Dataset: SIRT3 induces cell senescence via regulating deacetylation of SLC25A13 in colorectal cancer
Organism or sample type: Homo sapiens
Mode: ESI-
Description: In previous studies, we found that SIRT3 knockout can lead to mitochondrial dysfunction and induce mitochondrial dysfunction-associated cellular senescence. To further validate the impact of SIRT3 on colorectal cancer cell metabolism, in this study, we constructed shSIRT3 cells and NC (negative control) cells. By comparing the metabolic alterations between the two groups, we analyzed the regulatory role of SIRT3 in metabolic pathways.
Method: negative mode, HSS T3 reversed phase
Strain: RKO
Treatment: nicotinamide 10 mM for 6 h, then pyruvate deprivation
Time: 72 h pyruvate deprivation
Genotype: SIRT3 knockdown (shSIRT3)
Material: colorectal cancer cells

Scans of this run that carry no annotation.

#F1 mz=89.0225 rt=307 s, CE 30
59.012 2
60.991 37
71.012 3
87.007 2
89.023 100

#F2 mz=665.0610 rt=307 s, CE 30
73.894 1
73.898 2
78.957 2
199.964 1
214.933 4
215.940 7
228.935 1
230.918 1
230.952 96
231.954 6
232.945 4
237.020 1
256.965 9
256.991 1
262.922 5
262.946 13
268.001 1
282.017 4
307.997 4
311.992 5
312.989 1
313.987 2
314.996 10
316.000 6
326.007 19
341.984 6
357.979 3
358.987 27
359.928 1
359.994 100
360.994 10
391.966 17
392.972 1
536.016 2
647.047 4
665.061 55

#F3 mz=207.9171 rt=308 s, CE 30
61.987 35
87.923 56
90.947 3
103.918 100
104.926 12
105.934 9
106.942 11
118.942 5
119.937 5
123.945 34
125.871 11
127.868 23
157.861 6
159.858 13
162.837 11
162.931 2
163.845 13
163.927 13
179.935 24

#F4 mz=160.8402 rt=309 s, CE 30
57.033 1
57.905 1
59.012 16
61.987 5
71.012 7
71.039 1
71.043 1
72.991 1
73.028 15
75.007 1
81.033 2
83.012 4
85.028 15
87.007 4
87.923 1
89.023 4
95.029 1
97.028 1
99.043 2
101.023 1
103.918 8
104.926 3
106.942 1
113.023 3
115.919 1
118.011 1
118.028 2
125.871 3
131.033 12
132.980 1
134.046 1
143.032 1
143.864 9
147.110 1
157.861 1
160.840 100

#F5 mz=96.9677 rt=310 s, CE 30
78.957 100
79.955 1
96.968 19

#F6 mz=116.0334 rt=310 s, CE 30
59.012 4
71.048 3
72.044 3
73.028 100
74.023 5
88.038 3
98.023 4
99.007 9
99.924 9
116.033 11

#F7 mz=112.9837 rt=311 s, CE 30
54.995 1
57.033 2
68.994 100
69.033 22
71.012 4
72.007 2
85.027 17
112.984 4

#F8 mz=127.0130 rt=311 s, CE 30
68.069 3
69.944 5
82.028 21
83.048 5
84.043 6
86.023 5
127.013 100

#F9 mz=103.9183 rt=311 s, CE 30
59.012 3
72.991 8
74.023 1
75.007 7
87.923 3
92.911 1
103.918 100

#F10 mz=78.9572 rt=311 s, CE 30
63.961 3
78.957 100

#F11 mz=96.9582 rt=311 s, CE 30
78.957 100
79.956 1
96.958 37

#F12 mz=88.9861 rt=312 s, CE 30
60.991 100
71.012 10
87.007 4
88.986 64

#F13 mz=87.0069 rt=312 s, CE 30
58.949 2
59.012 2
64.059 2
72.991 2
87.007 100

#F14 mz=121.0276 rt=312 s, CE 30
61.987 1
66.033 1
69.038 1
93.033 1
94.028 18
108.020 1
121.028 100

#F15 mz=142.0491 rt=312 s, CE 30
59.953 6
99.043 25
114.894 5
133.919 5
142.049 100

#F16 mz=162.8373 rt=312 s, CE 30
59.012 1
61.987 10
74.952 2
87.923 1
89.924 2
93.032 3
103.918 3
117.919 1
118.941 2
119.048 4
119.937 1
120.044 4
121.039 1
123.945 2
135.043 1
136.039 4
145.861 2
162.837 100

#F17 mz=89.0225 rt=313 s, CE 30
59.012 1
60.991 32
71.012 3
87.007 2
89.023 100

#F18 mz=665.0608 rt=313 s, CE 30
73.898 3
78.957 1
158.924 1
183.968 3
214.933 3
215.941 7
228.936 3
230.952 95
231.954 5
232.946 4
237.020 3
256.965 9
262.922 7
262.942 10
271.008 1
282.016 4
295.996 2
307.996 4
311.991 5
312.982 1
313.988 2
314.996 8
315.999 6
326.007 23
341.983 6
357.979 3
358.986 29
359.994 100
360.995 12
391.966 20
392.969 1
536.017 3
542.056 3
543.059 1
647.050 4
665.061 64

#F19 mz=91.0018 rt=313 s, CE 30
62.996 100
65.013 29
75.031 23
75.930 23

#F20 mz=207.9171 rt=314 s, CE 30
61.987 32
87.923 52
88.931 2
90.947 3
103.918 100
104.919 1
104.926 10
105.934 9
106.942 11
118.942 5
119.937 6
123.945 39
125.871 8
127.868 12
145.929 2
157.861 5
159.858 7
162.838 6
162.932 2
163.845 7
163.927 12
179.935 22

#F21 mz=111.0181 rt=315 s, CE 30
61.071 1
67.017 1
67.028 1
68.012 1
69.099 1
69.102 1
70.028 1
83.012 1
83.048 1
84.043 1
111.018 100

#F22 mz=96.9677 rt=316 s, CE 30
78.957 100
79.956 1
96.968 18

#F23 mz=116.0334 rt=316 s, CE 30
59.012 4
71.048 4
72.044 3
73.028 100
74.023 7
88.039 4
98.023 5
99.007 9
99.924 12
116.033 12

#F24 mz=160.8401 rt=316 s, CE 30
57.033 1
59.012 15
61.987 5
69.033 1
71.012 8
72.991 1
73.028 15
75.007 1
81.033 3
83.012 5
85.028 15
87.007 3
87.923 1
89.022 4
97.027 1
101.022 1
103.918 5
104.926 3
106.941 1
113.022 3
117.019 1
117.033 1
118.028 3
123.945 1
125.871 1
131.033 11
134.045 2
143.863 7
160.840 100

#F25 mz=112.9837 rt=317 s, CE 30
61.083 2
68.994 100
69.033 22
69.945 3
71.012 3
72.007 3
85.028 22
86.023 2
112.984 6

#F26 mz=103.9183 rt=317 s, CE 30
59.012 3
72.991 9
74.023 1
75.007 9
87.924 3
103.918 100

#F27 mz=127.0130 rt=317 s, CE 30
68.076 16
68.080 22
82.028 21
83.012 4
83.048 7
84.044 5
86.023 7
99.043 5
127.013 100

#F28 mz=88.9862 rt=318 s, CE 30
59.012 4
60.991 100
71.012 11
74.096 2
87.007 9
88.986 60

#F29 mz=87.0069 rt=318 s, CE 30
59.012 3
69.537 2
69.541 4
87.007 100

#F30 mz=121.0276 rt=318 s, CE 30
66.033 1
69.039 1
93.033 1
94.028 16
108.020 1
121.028 100
